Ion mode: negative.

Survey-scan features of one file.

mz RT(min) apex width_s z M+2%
176.090 10.00 4.4e4 6 - -
367.238 10.00 4.3e4 19 - -
371.047 10.00 4.3e4 4 - -
706.141 10.02 1.3e5 7 - -
189.004 10.02 1.2e5 25 - -
274.041 10.02 1.1e5 16 3 -
477.069 10.02 9.4e4 12 - -
141.020 10.02 8.5e4 4 - -
144.031 10.02 7.8e4 22 - -
160.026 10.02 6.9e4 6 - -
125.025 10.02 6.3e4 7 - -
355.025 10.02 5.7e4 9 - -
142.015 10.02 5.2e4 9 - -
154.088 10.02 5.0e4 6 - -
572.102 10.02 4.4e4 16 - -
343.021 10.04 7.6e4 9 - -
159.067 10.05 6.9e4 15 - -
345.045 10.05 4.7e4 24 - -
527.107 10.07 7.4e4 12 - -
551.121 10.07 6.3e4 24 1 -
385.017 10.07 4.4e4 10 - -
71.014 10.07 4.9e5 6 - -
115.040 10.07 1.0e5 79 - -
412.067 10.07 9.4e4 19 - -
234.026 10.07 8.2e4 9 - -
346.057 10.07 8.0e4 18 - -
82.030 10.07 5.0e4 7 - -
388.034 10.07 4.4e4 15 - -
124.041 10.07 4.3e4 21 - -
229.012 10.07 4.3e4 10 - -
259.023 10.10 1.1e5 11 - -
378.058 10.10 1.1e5 14 - -
495.080 10.10 1.1e5 17 1 -
785.126 10.10 9.8e4 7 - -
380.064 10.10 7.9e4 13 - -
189.041 10.10 7.7e4 9 - -
190.951 10.10 7.6e4 6 - -
208.986 10.10 7.5e4 13 - -
167.036 10.10 6.1e4 6 - -
624.041 10.10 6.1e4 8 - -
